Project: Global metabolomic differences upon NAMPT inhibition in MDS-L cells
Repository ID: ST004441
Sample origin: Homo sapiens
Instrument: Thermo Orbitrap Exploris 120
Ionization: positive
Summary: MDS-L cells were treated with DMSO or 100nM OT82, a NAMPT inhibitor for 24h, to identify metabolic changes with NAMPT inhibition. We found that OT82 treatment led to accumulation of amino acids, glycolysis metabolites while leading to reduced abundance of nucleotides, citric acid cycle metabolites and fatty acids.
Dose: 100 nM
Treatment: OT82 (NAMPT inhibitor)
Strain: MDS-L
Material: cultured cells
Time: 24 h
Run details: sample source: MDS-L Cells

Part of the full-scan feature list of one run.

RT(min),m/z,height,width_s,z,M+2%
2.16,397.201,7.8e5,2,1,-
2.16,295.118,7.0e5,2,-,-
2.16,276.096,6.1e5,2,2,-
2.16,299.149,5.8e5,2,-,-
2.16,649.274,5.3e5,1,2,-
2.16,400.342,6.7e5,2,-,-
2.17,332.331,6.1e8,3,1,3
2.17,746.536,8.0e6,2,1,13
2.17,91.054,3.1e6,3,-,-
2.18,81.045,1.8e6,1,-,-
2.20,179.107,8.1e5,2,1,-
2.21,85.076,1.5e6,2,-,-
2.21,83.060,1.2e6,1,-,-
2.21,124.087,1.1e6,1,-,-
2.23,113.071,8.7e5,1,-,-
2.23,83.061,6.2e5,1,-,-
2.25,307.188,2.9e6,2,1,1
2.25,89.507,1.2e6,7,-,-
2.25,326.378,1.5e6,2,1,3
2.25,83.061,5.1e5,1,-,-
2.25,414.241,7.9e5,2,1,-
2.26,167.070,9.4e5,2,1,-
2.26,195.102,4.0e6,2,1,-
2.27,113.071,7.2e5,2,-,-
2.27,83.061,6.1e5,1,-,-
2.29,124.087,5.7e5,3,-,-
2.31,478.236,6.7e5,1,1,31
2.31,430.259,5.7e5,1,1,-
2.31,407.183,5.0e5,2,1,-
2.32,442.259,1.7e6,2,1,4
2.34,113.071,9.8e5,2,-,-
2.35,124.087,8.3e5,2,1,-
2.35,83.060,5.9e5,2,-,-
2.36,360.362,2.1e8,4,1,3
2.36,335.219,1.4e6,2,1,-
2.37,395.363,1.1e6,2,1,-
2.37,91.054,8.3e5,4,1,-
2.37,417.345,6.5e5,2,1,-
2.38,421.233,6.8e5,2,1,-
2.39,399.251,6.3e5,2,1,-
2.43,113.071,5.5e5,2,-,-
2.43,85.076,5.3e5,2,-,-
2.55,85.076,8.5e5,2,-,-
2.55,83.061,5.8e5,1,-,-
2.55,99.055,5.5e5,2,-,-
2.56,113.071,5.5e5,2,-,-
2.61,659.288,2.5e6,2,1,8
2.61,682.364,2.6e6,2,1,8
2.61,654.333,1.3e6,2,1,7
2.61,637.306,9.0e5,2,1,8
2.62,517.371,5.9e5,2,1,5
2.63,512.416,8.1e5,2,1,5
2.63,468.390,1.0e6,2,1,3
2.64,473.345,1.2e6,2,1,4
2.64,424.363,6.3e5,2,1,3
2.64,576.332,2.2e6,2,1,8
2.64,429.319,2.0e6,2,1,3
2.65,553.257,6.5e5,2,1,6
2.65,408.369,6.0e5,3,1,4
2.65,385.293,1.2e6,3,1,3
2.65,99.055,5.2e5,1,-,-
2.66,341.266,7.7e5,3,1,-
2.66,364.342,5.3e5,3,1,-
2.69,85.076,9.0e5,2,-,-
2.69,124.087,6.8e5,2,1,-
2.69,99.055,6.3e5,1,-,-
2.69,113.071,6.2e5,1,-,-
2.69,83.061,5.5e5,1,-,-
2.73,388.394,9.6e5,4,1,-
2.78,487.361,8.3e5,3,1,5
2.79,443.334,2.0e6,3,1,4
2.79,482.405,7.4e5,3,1,5
2.79,438.379,6.8e5,3,1,3
2.79,526.432,6.3e5,3,1,7
2.79,80.050,2.2e6,94,-,-
2.79,422.384,8.2e5,4,1,-
2.79,394.353,6.3e5,4,1,2
2.79,399.308,1.5e6,4,1,-
2.83,355.282,1.3e6,4,-,-
2.83,378.358,1.0e6,4,-,-
2.83,559.132,6.8e5,2,1,23
2.85,85.076,6.5e5,1,-,-
2.93,99.055,5.1e5,1,-,-
3.33,99.055,7.0e5,1,-,-
3.33,85.076,6.8e5,1,-,-
3.33,113.071,5.8e5,1,-,-
3.44,666.369,1.1e6,3,1,8
3.44,643.293,1.0e6,2,1,7
3.45,85.076,1.1e6,1,1,-
3.45,99.055,7.6e5,1,-,-
3.45,124.087,7.2e5,5,-,-
3.45,83.061,6.8e5,1,-,-
3.45,113.071,5.8e5,1,-,-
3.51,541.121,1.5e6,9,1,26
3.51,565.198,1.1e6,8,-,-
3.51,566.194,6.6e5,8,1,-
3.51,99.055,6.4e5,1,-,-
3.51,85.076,6.9e5,2,-,-
3.52,536.166,9.4e6,8,1,32
3.52,564.197,2.4e6,8,-,-
3.52,610.185,6.6e5,14,-,-
3.55,85.076,6.3e5,1,-,-
3.55,87.092,5.1e5,1,-,-
3.57,85.076,8.6e5,2,1,-
3.57,99.055,6.9e5,2,1,-
3.57,83.061,5.9e5,1,-,-
3.57,113.071,5.2e5,2,-,-
3.65,85.076,5.1e5,1,-,-
3.68,99.055,5.0e5,1,-,-
3.73,81.045,3.1e6,95,1,-
3.73,85.076,1.2e6,1,1,-
3.73,99.055,9.9e5,1,1,-
3.73,83.061,8.6e5,1,1,-
3.73,113.071,7.5e5,1,1,-
3.73,391.284,7.4e5,4,1,3
3.74,413.266,2.9e6,4,1,4
3.76,226.951,1.4e7,2,1,1
3.76,90.977,6.3e6,2,1,-
3.76,362.926,4.1e6,2,1,2
3.76,158.964,3.1e6,2,1,-
3.76,425.215,2.1e6,3,1,3
3.76,294.939,1.7e6,2,1,-
3.76,540.890,5.7e5,2,1,-
3.77,74.096,8.1e6,3,1,-
3.77,430.914,4.6e6,2,1,3
3.77,498.902,3.0e6,2,1,3
3.77,566.889,2.2e6,2,1,3
3.77,634.877,1.5e6,2,1,4
3.77,702.864,1.4e6,2,1,3
3.77,85.076,1.1e6,1,-,-
3.77,770.851,9.1e5,1,1,-
3.77,838.839,8.0e5,1,1,-
3.77,83.061,6.8e5,1,-,-
3.77,608.877,5.3e5,2,1,-
3.77,247.167,1.3e7,1,1,-
3.77,124.087,1.1e6,2,1,-
3.78,144.982,1.6e7,1,1,48
3.78,145.170,1.1e7,1,1,-
3.78,102.128,9.1e6,1,1,-
3.78,100.112,4.1e6,1,-,-
3.78,117.139,2.5e6,1,-,-
3.78,214.228,1.3e6,1,-,-
3.78,370.246,9.6e5,1,-,-
3.78,121.966,7.9e5,2,-,-
3.78,241.204,6.4e5,1,2,-
3.78,173.201,5.5e6,1,1,-
3.78,223.988,2.7e6,12,-,-
3.78,171.186,2.2e6,1,1,-
3.78,201.233,1.3e6,1,-,-
3.78,230.140,1.1e6,1,-,-
3.78,238.907,9.5e5,1,-,-
3.78,167.154,5.7e5,1,-,-
3.78,118.086,5.2e5,1,-,-
3.79,91.505,1.3e7,2,-,-
3.79,334.912,1.8e6,1,-,-
3.79,91.006,1.8e6,1,-,-
3.79,151.035,1.8e6,2,1,-
3.79,332.917,1.7e6,1,-,-
3.79,291.890,1.6e6,1,-,-
3.79,293.885,1.4e6,1,-,-
3.79,113.518,1.3e6,2,-,-
3.79,309.900,6.4e5,1,-,-
3.79,106.520,5.7e5,2,-,-
3.79,311.896,5.7e5,1,-,-
3.79,336.908,5.1e5,1,-,-
3.79,111.020,2.8e8,2,-,-
3.79,112.018,1.1e8,2,1,3
3.79,99.512,6.4e7,2,-,-
3.79,184.986,5.6e7,2,1,38
3.79,90.507,3.3e7,2,-,-
3.79,131.534,3.0e7,2,-,-
3.79,100.510,2.6e7,2,-,-
3.79,111.522,2.3e7,2,-,-
3.79,139.988,2.3e7,2,1,42
3.79,207.018,1.9e7,2,1,40
3.79,113.017,1.5e7,2,-,-
3.79,80.050,1.4e7,1,1,-
3.79,111.519,1.2e7,2,-,-
3.79,132.531,1.2e7,2,-,-
3.79,94.045,9.8e6,2,-,-
3.79,112.520,8.9e6,2,-,-
3.79,165.991,7.2e6,2,1,37
3.79,140.996,6.5e6,2,1,39
3.79,115.964,5.2e6,2,-,-
3.79,143.959,4.9e6,2,-,-
3.79,184.002,4.8e6,2,1,39
3.79,82.537,4.6e6,2,-,-
3.79,112.518,4.6e6,2,-,-
3.79,100.014,3.9e6,1,-,-
3.79,100.011,3.8e6,2,-,-
3.79,132.035,3.4e6,1,-,-
3.79,188.979,3.3e6,2,-,-
3.79,101.509,2.9e6,2,-,-
3.79,119.528,2.9e6,2,-,-
3.79,185.983,2.7e6,2,-,-
3.79,226.012,2.6e6,2,1,41
3.79,289.889,2.5e6,1,-,-
3.79,161.970,2.2e6,2,-,-
3.79,330.916,2.0e6,1,-,-
3.79,145.954,1.7e6,2,-,-
3.79,73.532,1.6e6,1,-,-
3.79,120.026,1.6e6,2,-,-
3.79,101.012,1.6e6,1,-,-
3.79,90.008,1.6e6,1,-,-
3.79,112.517,1.6e6,2,-,-
3.79,143.981,1.5e6,2,-,-
3.79,92.504,1.4e6,2,-,-
3.79,133.530,1.4e6,2,-,-
3.79,78.999,1.3e6,2,-,-
3.79,211.011,1.2e6,2,-,-
3.79,77.999,1.2e6,1,-,-
3.79,95.044,1.2e6,1,-,-
3.79,181.014,1.1e6,2,-,-
3.79,157.989,1.0e6,2,-,-
3.79,133.033,9.8e5,2,-,-
3.79,120.526,9.8e5,2,-,-
3.79,113.528,9.6e5,2,-,-
3.79,69.994,9.0e5,1,-,-
3.79,187.981,8.9e5,2,-,-
3.79,307.900,8.8e5,1,-,-
3.79,291.885,8.7e5,1,-,-
3.79,190.978,7.8e5,1,-,-
3.79,163.965,7.7e5,2,-,-
3.79,208.015,7.4e5,2,-,-
3.79,102.509,7.2e5,1,-,-
3.79,786.602,6.8e5,2,1,-
3.79,101.010,6.7e5,2,-,-
3.79,123.040,6.3e5,2,-,-
3.79,92.006,6.2e5,1,-,-
3.79,132.032,5.9e5,2,-,-
3.79,83.536,5.9e5,2,-,-
3.79,332.911,5.8e5,1,-,-
3.79,134.530,5.7e5,1,-,-
3.79,125.972,5.6e5,1,-,-
3.79,98.961,5.4e5,1,-,-
3.79,118.028,5.2e5,2,-,-
3.79,145.981,5.0e5,2,-,-
3.79,182.985,3.1e7,5,1,-
3.79,109.522,6.2e6,2,-,-
3.79,167.013,4.0e6,2,1,-
3.79,125.986,3.7e6,2,-,-
3.79,158.986,2.9e6,2,-,-
3.79,117.960,2.2e6,2,-,-
3.79,181.988,2.2e6,2,-,-
3.79,287.889,2.0e6,3,1,-
3.79,400.764,1.9e6,2,2,-
3.79,180.990,1.9e6,4,-,-
3.79,328.915,1.6e6,3,-,-
3.79,68.993,1.3e6,1,-,-
3.79,140.962,1.2e6,2,-,-
3.79,138.995,1.1e6,4,-,-
3.79,143.997,1.0e6,1,-,-
3.79,153.993,8.4e5,2,-,-
3.79,271.917,7.5e5,2,-,-
3.79,369.352,7.2e5,6,-,-
3.79,133.975,7.0e5,2,-,-
3.79,90.006,6.3e5,2,-,-
3.79,121.023,5.9e5,3,-,-
3.80,102.034,1.9e7,2,-,-
3.80,90.526,9.7e6,3,-,-
3.80,81.521,5.3e6,2,-,-
3.80,98.014,4.6e6,2,-,-
3.80,205.017,3.9e6,4,1,-
3.80,89.008,2.5e6,2,-,-
3.80,163.991,1.9e6,4,-,-
3.80,760.586,1.5e6,3,1,-
3.80,108.518,1.2e6,2,-,-
3.80,732.555,7.1e5,4,1,-
3.80,183.986,7.0e5,5,-,-
3.80,420.764,5.9e5,2,2,-
3.80,149.988,5.6e5,1,-,-
3.80,110.020,1.1e8,24,-,-
3.80,154.990,2.5e7,25,1,29
3.80,119.014,3.1e6,6,-,-
3.80,130.522,3.0e6,5,-,-
3.80,130.533,2.9e6,8,-,-
3.80,122.547,2.7e6,2,-,-
3.80,152.995,1.6e6,22,-,-
3.80,343.286,1.5e6,4,1,-
3.80,102.536,1.4e6,2,-,-
3.80,703.575,1.3e6,4,-,-
3.80,407.756,1.3e6,3,2,-
3.80,178.991,8.0e5,6,-,-
3.80,393.740,5.7e5,3,2,-
3.80,137.988,5.5e5,5,-,-
3.80,184.485,5.4e5,3,-,-
3.80,401.761,5.2e5,3,-,-
3.81,110.522,1.0e7,23,-,-
3.81,195.993,2.9e6,8,-,-
3.81,399.764,1.6e6,4,2,-
3.81,110.519,1.8e6,23,-,-
3.81,876.118,5.0e5,4,-,-
3.82,167.999,3.3e6,8,-,-
3.82,116.524,2.3e6,7,-,-
3.82,149.988,1.2e6,5,-,-
3.82,343.788,7.0e5,3,-,-
3.82,125.530,6.9e5,4,-,-
3.82,99.014,4.5e6,9,-,-
3.82,126.972,2.4e6,17,-,-
3.82,105.016,6.4e5,4,-,-
3.83,704.579,5.5e5,4,-,-
3.83,108.023,6.1e5,7,-,-
3.89,68.993,1.6e6,7,-,-
3.90,115.964,1.4e6,3,-,-
3.90,156.991,1.2e6,3,-,-
3.92,280.915,5.7e5,6,-,-
3.93,112.528,1.4e6,9,-,-
3.94,241.884,1.7e6,8,-,-
3.94,282.910,5.3e6,8,-,-
3.94,90.507,1.9e6,2,-,-
3.94,283.910,5.6e5,8,-,-
3.95,259.894,9.0e5,9,-,-
3.96,99.512,5.8e6,1,-,-
3.96,156.991,1.1e6,2,-,-
3.96,68.993,2.1e6,4,-,-
3.96,172.956,1.4e6,15,-,-
3.96,109.524,5.9e5,17,-,-
3.97,115.964,1.1e6,9,-,-
3.97,113.017,9.2e5,10,-,-
3.97,90.507,1.7e6,13,-,-
3.98,184.986,1.7e6,1,-,-
3.98,110.521,2.5e6,22,-,-
3.99,90.507,1.8e6,1,-,-
3.99,195.993,1.7e6,19,-,-
3.99,68.993,2.5e6,3,-,-
3.99,184.986,1.9e6,2,-,-
4.00,99.014,7.2e6,6,-,-
4.00,114.967,5.9e5,10,-,-
4.00,149.988,5.8e5,4,-,-
4.00,130.533,1.7e6,7,-,-
4.01,109.023,6.8e6,24,-,-
4.01,118.528,5.0e6,28,-,-
4.01,155.991,5.8e5,23,1,-
4.02,98.512,1.0e8,30,-,-
4.02,89.507,6.5e7,28,1,-
4.02,112.528,2.3e6,21,-,-
4.02,184.986,1.5e6,2,-,-
4.02,146.980,1.4e6,12,-,-
4.02,111.522,1.3e6,10,-,-
4.02,172.006,6.0e5,20,-,-
4.02,113.964,2.7e7,22,-,-
4.02,111.968,1.6e6,19,-,-
4.02,139.963,9.9e5,17,-,-
4.03,138.480,5.5e5,18,-,-
4.03,99.011,1.2e6,2,-,-
4.04,107.020,5.7e5,19,-,-
4.04,99.014,7.0e6,2,-,-
4.05,114.964,6.7e5,19,-,-
4.06,97.515,6.6e6,23,-,-
4.06,287.889,1.9e6,16,1,-
4.06,328.916,1.2e6,14,-,-
4.06,90.009,4.2e6,18,-,-
4.06,88.509,3.9e6,23,-,-
4.07,159.969,4.6e6,21,1,-
4.08,141.959,1.3e7,20,-,-
4.08,131.974,5.2e6,22,1,-
4.08,184.986,1.3e6,6,-,-
4.08,114.967,6.3e5,3,-,-
4.08,105.520,9.2e5,10,-,-
4.08,156.991,8.6e5,6,-,-
4.09,77.999,3.2e6,22,-,-
4.09,99.012,2.4e6,14,-,-
4.09,301.474,5.1e5,13,-,-
4.10,116.524,7.9e5,8,-,-
4.11,305.899,5.9e5,15,-,-
4.12,105.520,6.5e5,3,-,-
4.13,81.521,1.1e6,1,-,-
4.14,114.967,5.0e5,10,-,-
4.16,276.897,5.9e5,16,-,-
4.16,304.892,5.1e5,18,-,-
4.18,105.520,7.4e5,3,-,-
4.19,148.977,8.0e5,9,-,-
4.20,184.986,1.1e6,2,-,-
4.20,98.014,7.4e5,2,-,-
4.20,156.991,6.2e5,6,-,-
4.20,199.988,1.6e6,16,-,-
4.21,99.011,7.6e5,3,-,-
4.21,171.993,1.9e6,22,-,-
4.22,184.986,8.8e5,2,-,-
4.25,99.513,4.0e6,1,-,-
4.25,90.507,9.6e5,3,-,-
4.28,68.993,1.2e6,2,-,-
4.28,90.507,7.9e5,1,-,-
4.29,184.986,7.3e5,2,-,-
4.31,68.993,1.1e6,5,-,-
4.31,90.507,8.5e5,1,-,-
4.33,90.507,8.7e5,3,-,-
4.34,90.507,7.8e5,1,-,-
4.36,90.507,8.3e5,2,-,-
4.40,68.993,7.5e5,2,-,-
4.46,68.993,6.1e5,6,-,-
4.51,99.014,1.4e6,5,-,-
